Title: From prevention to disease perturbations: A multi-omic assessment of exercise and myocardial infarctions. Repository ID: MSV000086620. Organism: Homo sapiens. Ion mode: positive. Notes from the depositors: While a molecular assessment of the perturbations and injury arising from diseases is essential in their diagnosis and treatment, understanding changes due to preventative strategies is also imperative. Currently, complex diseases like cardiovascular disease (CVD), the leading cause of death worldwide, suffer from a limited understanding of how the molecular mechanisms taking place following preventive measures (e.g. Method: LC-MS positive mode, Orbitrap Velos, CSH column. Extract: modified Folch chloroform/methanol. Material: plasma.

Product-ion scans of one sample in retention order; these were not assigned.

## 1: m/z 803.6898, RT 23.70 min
184.025;100.0 | 185.043;17.7 | 186.041;4.7 | 714.965;2.3 | 784.748;2.3 | 785.720;17.4 | 803.678;28.5

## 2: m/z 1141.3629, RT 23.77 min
892.222;26.5 | 900.732;24.8 | 965.782;80.0 | 1024.502;27.8 | 1054.096;100.0 | 1057.860;21.7 | 1059.739;21.9 | 1060.640;21.8 | 1081.923;23.6 | 1083.489;22.5 | 1091.954;22.6 | 1092.958;27.4 | 1094.813;24.8 | 1125.912;24.7

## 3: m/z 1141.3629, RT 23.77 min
514.606;30.2 | 819.611;47.7 | 821.706;68.0 | 900.035;47.2 | 901.681;100.0 | 940.477;32.5 | 979.121;66.3 | 1050.641;39.0 | 1053.184;53.2 | 1096.562;40.1 | 1103.459;56.7 | 1107.628;45.4 | 1119.550;31.3 | 1123.042;63.7

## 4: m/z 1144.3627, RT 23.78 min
400.319;25.3 | 498.124;25.6 | 837.951;25.0 | 1039.472;23.7 | 1040.186;43.7 | 1056.681;100.0 | 1062.454;57.3 | 1086.631;23.2 | 1094.980;43.3 | 1097.698;48.6 | 1103.767;53.4 | 1108.388;30.7 | 1118.794;51.5 | 1127.148;47.0

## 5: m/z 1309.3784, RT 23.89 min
340.933;7.0 | 355.023;20.0 | 356.076;11.4 | 357.101;10.6 | 428.915;22.1 | 430.066;17.0 | 431.126;12.5 | 503.130;7.7 | 504.099;18.6 | 505.178;9.7 | 1221.992;7.7 | 1259.659;13.4 | 1261.071;100.0 | 1275.235;24.8

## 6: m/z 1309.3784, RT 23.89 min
281.214;10.6 | 355.117;68.4 | 356.114;16.4 | 429.093;47.7 | 430.047;39.8 | 503.058;47.6 | 504.094;35.8 | 578.034;9.5 | 1022.305;8.5 | 1243.541;11.7 | 1258.649;10.9 | 1259.564;64.0 | 1260.369;100.0 | 1274.227;35.6

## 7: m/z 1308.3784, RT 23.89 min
281.064;16.4 | 341.104;18.4 | 355.040;49.3 | 358.897;5.8 | 429.145;54.1 | 445.163;5.3 | 503.064;33.2 | 577.139;5.7 | 1219.961;5.5 | 1257.535;25.1 | 1259.037;100.0 | 1259.654;4.2 | 1272.485;4.0 | 1273.410;22.9

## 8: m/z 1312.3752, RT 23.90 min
281.145;18.6 | 354.942;21.1 | 355.997;14.4 | 357.182;12.4 | 429.113;26.6 | 430.055;20.1 | 431.098;24.0 | 502.752;21.5 | 505.080;20.2 | 506.244;12.7 | 1261.653;24.3 | 1262.524;57.5 | 1263.155;100.0 | 1277.335;26.9

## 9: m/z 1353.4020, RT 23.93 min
444.835;30.0 | 683.604;32.5 | 808.848;23.5 | 1008.741;23.5 | 1131.960;21.3 | 1176.052;40.4 | 1237.618;19.4 | 1264.994;34.4 | 1265.844;52.1 | 1271.822;26.2 | 1299.871;38.4 | 1325.798;39.2 | 1334.934;60.0 | 1337.082;100.0

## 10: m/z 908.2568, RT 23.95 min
147.066;34.3 | 149.045;55.2 | 221.085;100.0 | 225.043;39.7 | 281.051;67.8 | 282.052;25.5 | 299.062;28.2 | 341.018;94.4 | 342.018;42.6 | 343.016;47.9 | 355.070;92.3 | 356.071;46.3 | 357.068;51.6 | 359.029;40.5

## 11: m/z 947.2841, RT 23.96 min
708.435;21.2 | 864.705;66.3 | 865.749;41.0 | 886.727;14.3 | 887.579;18.0 | 888.553;18.1 | 889.585;17.7 | 911.191;24.9 | 921.713;14.9 | 928.790;22.9 | 929.872;16.4 | 930.766;15.9 | 939.443;14.9 | 945.782;100.0

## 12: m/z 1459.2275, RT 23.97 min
1235.034;12.2 | 1248.231;9.7 | 1249.132;28.6 | 1263.159;11.4 | 1322.225;12.8 | 1323.100;32.6 | 1336.323;32.5 | 1337.094;100.0 | 1352.107;14.5 | 1353.029;29.6 | 1411.109;33.8 | 1424.511;20.3 | 1425.265;26.0 | 1426.544;9.1
